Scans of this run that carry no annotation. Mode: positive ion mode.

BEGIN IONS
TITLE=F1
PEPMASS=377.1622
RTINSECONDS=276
105.0331 243
145.0705 94
154.0746 46
160.9908 113
179.0016 263
191.0589 113
197.0122 462
197.0833 236
206.0876 123
209.0682 116
215.0228 639
216.0263 53
258.1022 999
277.0757 110
295.0857 547
296.0885 85
313.0970 264
314.1003 54
375.1790 64
END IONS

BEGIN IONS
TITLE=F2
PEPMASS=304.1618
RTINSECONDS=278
83.0857 47
105.0336 374
112.9899 49
160.9910 207
173.0474 102
179.0016 508
189.0428 73
191.0593 210
195.0695 44
197.0119 739
198.0150 45
207.0558 47
209.0693 135
211.0631 51
213.0800 124
215.0226 999
216.0264 71
217.0746 100
225.0806 49
229.0742 178
231.0903 272
233.0332 50
239.0933 48
243.0919 93
247.0848 241
251.0958 185
253.1114 93
257.1058 63
259.1204 63
269.1059 668
270.1079 100
271.1202 146
273.1013 55
287.1163 769
288.1196 79
295.0861 136
END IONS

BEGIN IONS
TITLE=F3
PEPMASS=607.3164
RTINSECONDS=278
261.1096 49
269.1071 67
287.1162 93
351.1842 99
369.1961 403
370.1981 79
387.2058 999
388.2094 205
607.3157 93
END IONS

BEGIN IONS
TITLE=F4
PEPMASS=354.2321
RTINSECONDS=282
97.0647 204
105.0704 162
107.0855 159
109.0649 227
109.1003 145
119.0837 139
121.1001 152
123.0785 153
125.0947 176
131.0835 142
137.0952 129
139.0750 148
149.0571 154
149.0943 137
151.1108 212
161.0613 137
166.1198 133
170.1176 189
183.1011 129
184.1331 294
209.1196 152
215.0263 124
229.0743 253
235.0895 128
245.0692 153
247.0836 440
269.1059 132
285.1021 157
289.2273 371
307.2386 708
308.2389 162
335.2647 323
351.1829 150
352.2155 744
352.2822 208
354.2330 999
END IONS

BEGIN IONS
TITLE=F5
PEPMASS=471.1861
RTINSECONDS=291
125.0955 81
153.0889 45
163.1100 42
209.0467 53
209.1171 37
227.0568 226
227.1259 75
228.0590 39
233.0763 49
241.0737 59
245.0674 821
245.1358 77
246.0709 88
259.0826 76
261.1072 164
263.0782 910
264.0818 97
283.0832 165
301.0934 787
302.0979 117
319.1045 305
320.1083 46
468.2514 42
468.2979 40
469.2355 78
469.2704 74
469.3088 39
471.1858 999
END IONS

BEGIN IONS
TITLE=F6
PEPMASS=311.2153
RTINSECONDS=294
79.0528 199
81.0688 325
93.0676 371
95.0825 223
99.0781 203
105.0321 168
105.0693 294
107.0472 195
107.0821 200
109.0639 169
109.0990 247
119.0845 218
121.0976 188
123.0769 263
125.0934 161
131.0824 192
133.0990 200
135.1148 199
137.0946 206
139.1086 220
145.0996 164
147.1127 170
149.0575 280
149.0926 209
151.1100 360
217.0685 157
235.0801 184
263.2439 255
275.1949 169
278.2398 191
291.2378 976
292.2415 218
293.2074 186
296.2558 289
309.1954 256
309.2484 999
END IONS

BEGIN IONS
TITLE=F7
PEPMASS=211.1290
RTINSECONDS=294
79.0535 58
81.0664 56
91.0527 48
93.0689 41
95.0467 90
96.0661 43
105.0321 999
106.0320 40
107.0482 86
133.1004 48
149.0570 419
150.0604 44
169.0127 42
209.1958 242
END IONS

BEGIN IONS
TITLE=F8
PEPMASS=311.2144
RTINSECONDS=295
79.0527 74
81.0682 137
91.0516 95
93.0681 96
95.0833 302
97.0619 94
97.0992 137
105.0677 96
107.0821 109
109.0978 130
111.0418 71
112.1093 80
119.0822 135
122.0913 78
123.0775 178
125.0569 103
125.0935 107
133.0990 134
137.0928 112
139.1082 74
140.1038 999
145.0984 94
149.0560 134
155.1026 86
158.1142 785
163.1081 84
199.0598 88
217.0710 194
235.0793 428
263.2468 86
291.2383 523
292.2383 94
293.2038 91
296.2528 108
309.2019 117
309.2459 423
END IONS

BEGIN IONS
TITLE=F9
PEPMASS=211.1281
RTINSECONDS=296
79.0517 46
81.0351 48
84.9580 69
91.0524 65
93.0675 58
95.0466 101
96.0652 70
105.0312 999
105.0650 50
106.0351 67
107.0491 45
107.0836 47
133.0957 48
149.0561 484
201.0380 40
209.1988 260
END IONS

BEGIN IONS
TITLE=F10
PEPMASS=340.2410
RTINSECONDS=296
79.0525 49
81.0681 48
91.0518 43
93.0679 66
94.0634 57
95.0709 260
96.0810 44
105.0309 46
105.0683 125
107.0825 48
108.0787 100
109.0984 70
121.0981 53
122.0936 118
123.0767 45
123.1118 42
125.0930 49
133.0983 124
134.0962 42
149.0581 73
150.1246 999
151.1272 85
153.0875 73
163.0703 73
167.1021 49
227.0505 45
245.0595 41
247.0768 70
285.0952 69
289.1279 46
322.2304 190
338.1958 53
END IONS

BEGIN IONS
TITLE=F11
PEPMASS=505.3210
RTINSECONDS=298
95.0814 19
121.0993 22
125.0579 23
125.0944 44
135.0781 26
135.1133 23
147.1149 22
149.0914 19
153.0882 19
163.1080 30
165.0871 23
171.0978 21
181.1185 28
189.1043 27
191.1023 26
209.1124 39
227.1221 93
233.0711 69
245.1334 47
247.0797 19
251.1171 34
261.1063 37
265.1375 32
267.1506 48
268.1552 20
283.1470 28
285.0919 40
293.1694 25
351.1696 28
387.1937 41
471.2509 23
502.2320 19
502.2751 45
503.2545 175
503.2877 213
505.3220 999
END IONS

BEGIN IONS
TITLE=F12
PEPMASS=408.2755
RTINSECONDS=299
114.0635 999
115.0651 65
121.0999 52
125.0927 50
133.0957 41
137.0937 43
179.1398 56
224.1702 78
247.0804 55
277.2107 150
285.0943 88
295.2193 439
296.2247 127
387.1980 44
392.2824 73
405.2180 97
406.2208 80
406.2831 155
END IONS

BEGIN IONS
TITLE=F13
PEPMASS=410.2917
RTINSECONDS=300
114.0634 999
115.0662 50
247.0797 55
277.2083 66
295.2202 203
390.2550 45
392.2816 103
407.2325 60
408.2345 86
408.2985 123
410.2924 292
END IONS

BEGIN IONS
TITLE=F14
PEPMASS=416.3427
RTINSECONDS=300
81.0689 55
93.0686 82
109.0991 102
111.0774 70
121.0985 69
123.0777 65
125.0939 95
142.1532 60
145.0991 69
147.1139 73
151.0742 58
151.1075 58
158.1134 62
159.1138 55
161.1309 139
163.1079 77
193.1184 59
209.1115 88
227.1213 52
229.0707 71
233.0706 78
245.0631 84
247.0792 141
255.2035 129
261.0980 82
273.2160 162
274.2181 56
287.1106 56
351.1797 71
369.1845 192
387.1952 437
397.2727 58
398.3325 114
414.2062 52
414.2397 63
416.3444 999
END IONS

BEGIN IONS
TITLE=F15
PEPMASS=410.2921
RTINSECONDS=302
114.0631 999
115.0656 65
140.0418 44
238.1862 96
295.2194 62
392.2823 114
408.2353 41
408.3005 69
410.2925 351
END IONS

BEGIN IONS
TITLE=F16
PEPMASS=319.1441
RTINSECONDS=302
81.0661 45
93.0689 41
95.0832 41
105.0341 48
105.0662 52
123.0785 35
125.0929 41
133.0977 62
145.1009 33
148.1103 31
153.0882 31
157.0966 38
167.0155 38
183.0752 33
187.0587 31
189.1111 33
197.0453 37
197.1102 196
215.0201 37
215.0570 31
219.0528 31
227.0579 48
229.0683 46
231.0652 36
235.0858 33
247.0871 42
263.0764 36
271.0765 31
285.0967 40
300.2285 32
302.2398 71
303.2364 84
305.2498 58
317.1645 57
317.2210 62
319.1436 999
END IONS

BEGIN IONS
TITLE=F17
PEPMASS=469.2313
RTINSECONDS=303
93.0679 87
95.0843 105
109.0615 123
119.0823 94
123.0381 105
123.0784 107
125.0929 170
128.1402 325
133.0598 104
133.0987 155
135.1147 114
137.0551 97
137.0933 96
149.0927 102
153.0873 92
154.1190 141
165.0875 104
172.1294 180
209.1135 97
225.1039 110
227.1192 93
233.0740 219
234.2139 101
245.0667 86
250.1046 89
251.1202 101
261.1030 687
263.0782 102
281.1236 86
294.2337 96
351.1728 107
466.2417 418
466.3399 286
467.2491 969
467.3344 215
469.2319 999
END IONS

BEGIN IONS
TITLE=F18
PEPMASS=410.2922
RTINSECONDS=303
114.0635 999
238.1864 51
277.2101 42
295.2200 159
392.2795 50
407.2328 40
408.2340 48
408.3012 134
410.2940 226
END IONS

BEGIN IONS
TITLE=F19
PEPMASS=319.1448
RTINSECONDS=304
67.0529 28
79.0536 37
81.0673 30
91.0529 35
95.0476 33
105.0302 34
105.0703 31
106.0581 29
107.0455 30
107.0833 33
121.0620 30
125.0923 35
139.0401 29
145.0617 32
145.0968 35
165.0852 29
173.1201 29
197.1096 203
201.0400 35
215.0183 63
217.0695 38
225.0944 31
227.0537 48
229.0677 45
231.0894 36
245.0675 44
247.0828 51
263.0764 44
300.2218 44
302.1716 38
302.2330 32
303.2386 58
305.2502 83
317.1652 44
317.2170 98
319.1447 999
END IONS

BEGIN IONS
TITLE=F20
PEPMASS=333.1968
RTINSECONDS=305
81.0673 61
105.0307 294
107.0826 51
109.0733 96
109.0974 53
121.0255 961
122.0273 63
133.0977 56
149.0561 916
149.0919 41
150.0592 76
165.0510 999
166.0547 56
245.0638 43
315.2373 52
317.2519 121
318.2358 53
331.1794 71
333.1968 180
END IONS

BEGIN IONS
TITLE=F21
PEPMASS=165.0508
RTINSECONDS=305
77.0378 108
84.9570 434
95.0481 88
102.9686 94
105.0309 375
106.0329 53
111.0397 64
121.0254 999
122.0327 52
165.0509 103
END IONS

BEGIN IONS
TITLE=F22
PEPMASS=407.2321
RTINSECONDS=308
114.0639 999
140.0424 46
179.1395 64
254.1458 46
277.2123 51
295.2211 192
388.2801 52
391.3238 42
392.2815 53
405.2159 356
405.3044 44
407.2314 695
END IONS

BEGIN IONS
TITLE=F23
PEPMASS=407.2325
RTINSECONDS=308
107.0823 45
114.0636 999
140.0409 47
292.2196 42
295.2200 130
360.2831 41
388.2760 68
392.2796 72
405.2172 383
407.2316 533
END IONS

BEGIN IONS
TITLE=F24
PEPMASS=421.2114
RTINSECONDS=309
119.0819 40
125.0935 46
211.0910 127
233.1085 212
234.1130 54
401.2669 43
402.2861 51
406.3217 100
418.2249 72
418.2842 95
419.2332 999
421.2120 314
END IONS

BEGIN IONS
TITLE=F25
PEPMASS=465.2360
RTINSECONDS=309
109.0988 104
123.0391 93
125.0930 172
128.1404 169
133.0974 88
135.0787 91
149.0199 134
149.0567 349
154.1181 140
155.1033 77
163.0696 78
167.0652 98
172.1290 240
177.0506 83
191.1007 80
207.0933 80
233.0735 132
245.0736 766
246.0749 84
263.0736 79
289.1524 94
290.2056 84
321.1594 80
349.1672 90
367.1667 76
387.1969 91
405.2139 113
444.2997 88
445.2979 139
446.3158 145
449.2387 80
462.2402 222
462.3144 382
463.2224 721
463.2557 999
465.2379 993
END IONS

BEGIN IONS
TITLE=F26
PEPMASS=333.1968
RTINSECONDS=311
81.0682 45
95.0831 47
105.0310 378
106.0348 42
107.0831 54
109.0749 42
121.0261 452
149.0201 43
149.0567 999
150.0598 69
165.0513 806
166.0529 62
195.0974 42
315.2362 42
317.2484 81
319.2684 54
331.1778 52
333.1987 262
END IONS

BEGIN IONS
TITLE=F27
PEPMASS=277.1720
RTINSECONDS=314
67.0527 64
79.0534 100
81.0694 108
88.0764 66
91.0509 60
93.0670 138
95.0832 200
98.9750 52
105.0672 107
107.0827 149
117.0672 56
119.0813 116
121.0987 105
133.0617 51
133.0969 93
135.1149 58
143.0000 65
147.1104 81
149.0135 121
157.0954 51
175.1086 60
185.0456 72
189.0379 79
203.0591 65
207.0496 50
216.9359 75
219.0515 55
225.0394 60
227.0549 61
229.0710 80
234.9480 395
245.0657 73
252.9578 98
258.1807 54
275.2727 307
277.1716 999
END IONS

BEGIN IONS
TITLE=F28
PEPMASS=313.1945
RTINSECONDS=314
79.0527 91
81.0691 195
91.0514 73
93.0671 101
95.0493 74
95.0835 142
97.0978 99
98.9723 81
105.0307 413
105.0660 91
107.0833 178
109.0625 68
109.0994 171
119.0830 66
121.0999 142
123.0788 68
123.1136 83
125.0542 69
125.0933 231
133.0990 131
135.0753 91
135.1149 160
137.0551 116
147.1109 75
149.0204 66
149.0561 999
149.0942 117
163.1069 115
167.1043 72
209.1096 87
217.0723 68
227.0538 132
237.0966 79
245.0651 206
263.0819 73
311.2571 98
END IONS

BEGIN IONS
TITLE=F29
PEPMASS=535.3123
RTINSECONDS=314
125.0927 34
184.0705 78
191.1032 39
249.1422 74
251.1200 48
261.1039 43
291.1520 41
309.1622 70
319.1465 41
335.1763 126
336.1791 35
377.1870 67
391.1987 45
393.2178 177
394.2217 66
419.2318 312
420.2354 115
433.2510 49
461.2411 57
462.2408 33
475.2546 35
477.2745 198
478.2727 50
516.3581 32
517.3024 40
532.2906 79
532.3462 67
533.2966 791
533.3463 226
535.3120 999
END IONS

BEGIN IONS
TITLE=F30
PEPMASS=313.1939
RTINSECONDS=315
79.0529 121
81.0688 241
83.0844 102
91.0512 130
93.0685 151
95.0479 95
95.0837 341
97.0621 113
97.0988 211
105.0317 703
105.0667 173
107.0834 403
109.0623 106
109.0982 267
119.0827 223
121.0989 211
123.0780 188
125.0569 115
125.0932 181
131.0835 122
133.0973 163
135.0776 110
137.0582 225
137.0923 111
145.0981 123
147.1148 136
149.0571 999
151.0709 142
151.1094 109
191.1001 114
215.0531 148
245.0668 163
247.0770 122
263.0728 98
277.2103 108
311.2120 95
END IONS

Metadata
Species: Homo sapiens
Instrument: impact
Material: Urine
Method: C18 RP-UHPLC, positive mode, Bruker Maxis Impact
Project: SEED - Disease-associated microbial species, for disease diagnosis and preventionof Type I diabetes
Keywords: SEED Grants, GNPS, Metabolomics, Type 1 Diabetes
